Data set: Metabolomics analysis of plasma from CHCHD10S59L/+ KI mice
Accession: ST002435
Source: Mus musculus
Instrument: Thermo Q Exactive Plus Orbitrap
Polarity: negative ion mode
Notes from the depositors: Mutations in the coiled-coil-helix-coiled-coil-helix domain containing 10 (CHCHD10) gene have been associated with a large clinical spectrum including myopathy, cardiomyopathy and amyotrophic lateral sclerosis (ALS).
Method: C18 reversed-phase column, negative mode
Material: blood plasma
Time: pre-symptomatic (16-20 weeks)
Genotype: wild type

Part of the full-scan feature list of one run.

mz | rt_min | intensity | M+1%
115.907 | 10.84 | 1.3e5 | -
144.961 | 10.85 | 1.5e5 | -
190.948 | 10.85 | 2.4e5 | -
339.182 | 10.85 | 1.3e5 | -
417.214 | 10.86 | 2.5e5 | -
114.933 | 10.86 | 6.3e5 | -
267.122 | 10.86 | 2.6e5 | -
314.198 | 10.86 | 1.4e5 | -
259.119 | 10.86 | 1.3e5 | -
273.135 | 10.87 | 1.7e5 | -
231.160 | 10.87 | 1.3e5 | -
75.007 | 10.87 | 6.1e5 | -
359.154 | 10.87 | 1.6e5 | 26
299.149 | 10.88 | 1.5e5 | -
180.102 | 10.88 | 3.0e5 | -
259.155 | 10.88 | 2.2e5 | -
331.177 | 10.88 | 1.6e5 | 30
303.182 | 10.91 | 1.6e5 | -
295.156 | 10.91 | 1.3e5 | -
193.087 | 10.91 | 4.1e5 | 13
272.187 | 10.91 | 1.7e5 | -
146.960 | 10.92 | 6.3e5 | -
269.138 | 10.92 | 1.9e5 | -
249.111 | 10.92 | 5.8e5 | 16
383.256 | 10.92 | 5.1e5 | 25
183.138 | 10.92 | 2.9e5 | -
317.099 | 10.93 | 1.6e5 | 18
286.112 | 10.93 | 1.1e5 | -
469.202 | 10.93 | 1.1e5 | -
243.124 | 10.94 | 4.3e5 | 18
213.113 | 10.94 | 3.2e5 | 14
195.102 | 10.94 | 1.2e5 | -
199.145 | 10.95 | 2.1e5 | -
507.342 | 10.95 | 3.9e5 | 35
319.153 | 10.95 | 3.5e5 | -
582.114 | 10.95 | 1.5e5 | -
382.095 | 10.95 | 1.1e5 | -
300.135 | 10.95 | 5.7e5 | 13
440.122 | 10.95 | 5.2e5 | 20
326.129 | 10.95 | 3.4e5 | 20
177.091 | 10.95 | 3.3e5 | 17
228.160 | 10.95 | 3.1e5 | 15
298.175 | 10.95 | 2.9e5 | -
508.110 | 10.95 | 2.8e5 | -
225.150 | 10.95 | 2.7e5 | -
332.146 | 10.95 | 2.2e5 | -
394.116 | 10.95 | 1.7e5 | -
326.138 | 10.95 | 1.3e5 | -
387.141 | 10.95 | 1.1e5 | -
446.139 | 10.96 | 7.9e5 | 21
372.135 | 10.96 | 7.1e5 | 17
119.034 | 10.96 | 5.4e5 | -
207.051 | 10.96 | 5.2e5 | -
514.127 | 10.96 | 3.1e5 | 25
371.105 | 10.96 | 2.7e5 | 17
278.153 | 10.96 | 2.4e5 | -
575.330 | 10.96 | 2.4e5 | 31
576.098 | 10.96 | 1.8e5 | -
441.298 | 10.96 | 1.1e5 | -
267.144 | 10.96 | 1.8e5 | -
387.099 | 10.96 | 1.5e5 | -
368.123 | 10.96 | 1.5e5 | -
118.926 | 10.97 | 4.3e5 | -
226.145 | 10.97 | 1.6e5 | -
145.050 | 10.97 | 6.8e5 | -
157.011 | 10.97 | 2.8e5 | -
309.133 | 10.97 | 2.5e5 | -
199.097 | 10.98 | 1.1e5 | -
117.918 | 10.98 | 7.6e5 | -
100.925 | 10.98 | 2.8e5 | -
201.022 | 10.98 | 1.6e5 | -
114.933 | 10.99 | 6.4e5 | -
369.229 | 10.99 | 3.1e5 | 17
146.960 | 10.99 | 4.7e5 | -
329.245 | 10.99 | 1.3e5 | -
253.075 | 11.00 | 1.5e5 | -
531.245 | 11.02 | 1.2e5 | -
325.145 | 11.02 | 1.2e5 | -
321.133 | 11.03 | 2.4e5 | 16
191.107 | 11.03 | 1.6e5 | -
373.187 | 11.03 | 1.5e5 | -
209.154 | 11.03 | 4.0e5 | -
399.203 | 11.03 | 1.3e5 | -
391.136 | 11.04 | 2.0e5 | -
117.918 | 11.04 | 7.3e5 | -
304.214 | 11.04 | 6.3e5 | 17
290.198 | 11.04 | 1.9e5 | -
273.135 | 11.04 | 1.7e5 | -
358.133 | 11.04 | 1.3e5 | -
273.208 | 11.04 | 1.2e5 | -
294.185 | 11.04 | 1.2e5 | -
323.148 | 11.05 | 7.0e5 | 17
272.187 | 11.05 | 5.6e5 | 18
117.918 | 11.06 | 7.4e5 | -
146.960 | 11.06 | 5.6e5 | -
290.029 | 11.06 | 1.5e5 | -
325.166 | 11.06 | 1.4e5 | -
273.171 | 11.06 | 1.3e5 | -
114.933 | 11.07 | 6.4e5 | -
299.187 | 11.08 | 2.3e5 | 18
210.150 | 11.08 | 3.1e5 | 15
357.204 | 11.09 | 2.3e5 | 16
453.212 | 11.09 | 1.3e5 | -
367.224 | 11.09 | 1.2e5 | -
431.229 | 11.10 | 4.7e5 | 24
211.097 | 11.10 | 1.1e5 | -
261.026 | 11.11 | 2.9e5 | -
255.161 | 11.11 | 2.6e5 | -
392.206 | 11.11 | 1.7e5 | -
269.140 | 11.11 | 1.5e5 | -
349.202 | 11.11 | 1.4e5 | -
343.213 | 11.11 | 2.3e5 | 20
309.208 | 11.12 | 4.5e5 | -
309.171 | 11.12 | 1.3e5 | -
146.960 | 11.12 | 5.5e5 | -
229.108 | 11.12 | 3.0e5 | -
533.197 | 11.12 | 1.3e5 | -
258.916 | 11.13 | 1.3e5 | -
117.918 | 11.13 | 6.9e5 | -
285.171 | 11.13 | 2.8e5 | -
409.272 | 11.13 | 2.3e5 | 27
225.113 | 11.14 | 2.3e5 | -
327.182 | 11.14 | 3.5e5 | 23
173.118 | 11.15 | 6.0e5 | 13
191.107 | 11.15 | 2.3e5 | -
387.102 | 11.15 | 3.6e5 | -
171.102 | 11.15 | 2.1e5 | -
455.089 | 11.15 | 1.5e5 | -
313.098 | 11.16 | 3.2e5 | 22
214.145 | 11.16 | 2.1e5 | -
287.187 | 11.16 | 2.8e5 | -
381.085 | 11.16 | 2.2e5 | -
483.218 | 11.16 | 1.9e5 | -
345.229 | 11.17 | 3.0e5 | -
463.194 | 11.17 | 1.2e5 | -
373.141 | 11.17 | 1.1e5 | -
323.148 | 11.17 | 7.5e5 | 15
465.209 | 11.17 | 3.2e5 | -
391.136 | 11.17 | 1.9e5 | -
239.129 | 11.17 | 1.9e5 | -
146.960 | 11.18 | 5.7e5 | -
395.206 | 11.18 | 4.7e5 | 17
111.019 | 11.19 | 2.3e5 | -
117.918 | 11.19 | 7.5e5 | -
90.932 | 11.19 | 3.3e5 | -
280.062 | 11.19 | 2.5e5 | 16
331.240 | 11.19 | 1.4e5 | -
369.229 | 11.20 | 2.5e5 | 25
199.043 | 11.20 | 5.0e5 | 12
270.208 | 11.20 | 2.5e5 | -
146.923 | 11.20 | 1.1e5 | -
325.145 | 11.20 | 1.1e5 | -
253.145 | 11.20 | 2.9e5 | -
187.133 | 11.21 | 6.8e5 | 10
241.145 | 11.21 | 2.2e5 | -
255.122 | 11.21 | 2.1e5 | -
117.918 | 11.22 | 7.4e5 | -
397.271 | 11.22 | 7.1e5 | 25
241.054 | 11.22 | 1.4e5 | -
342.229 | 11.22 | 1.2e5 | -
329.177 | 11.23 | 2.0e5 | 24
287.151 | 11.24 | 1.7e5 | -
506.197 | 11.24 | 6.5e5 | 35
374.245 | 11.24 | 5.4e5 | 20
259.192 | 11.25 | 5.0e5 | 18
146.938 | 11.25 | 3.6e5 | -
372.240 | 11.25 | 2.0e5 | -
317.197 | 11.25 | 1.7e5 | -
401.157 | 11.25 | 1.1e5 | -
117.918 | 11.25 | 7.3e5 | -
213.149 | 11.25 | 7.0e5 | 15
333.169 | 11.25 | 3.5e5 | 20
281.138 | 11.25 | 1.2e5 | -
211.134 | 11.26 | 6.5e5 | -
388.271 | 11.26 | 1.2e5 | -
488.239 | 11.26 | 1.6e5 | -
358.261 | 11.27 | 2.2e5 | -
387.204 | 11.27 | 1.1e5 | -
114.933 | 11.28 | 6.3e5 | -
351.141 | 11.28 | 3.0e5 | 16
331.192 | 11.28 | 1.5e5 | -
323.187 | 11.28 | 1.4e5 | -
354.229 | 11.28 | 1.7e5 | -
345.124 | 11.28 | 1.3e5 | -
289.203 | 11.29 | 3.9e5 | 23
237.150 | 11.29 | 2.5e5 | -
199.134 | 11.29 | 1.3e5 | -
227.129 | 11.29 | 7.8e5 | 16
270.172 | 11.29 | 2.0e5 | -
324.180 | 11.29 | 1.3e5 | -
114.989 | 11.30 | 1.8e5 | -
231.160 | 11.30 | 1.2e5 | -
190.928 | 11.31 | 4.7e5 | -
443.092 | 11.31 | 1.1e5 | -
375.104 | 11.32 | 3.2e5 | 14
545.280 | 11.32 | 2.3e5 | 31
154.063 | 11.32 | 1.8e5 | -
339.055 | 11.32 | 1.3e5 | -
117.918 | 11.32 | 7.3e5 | -
115.932 | 11.33 | 1.1e5 | -
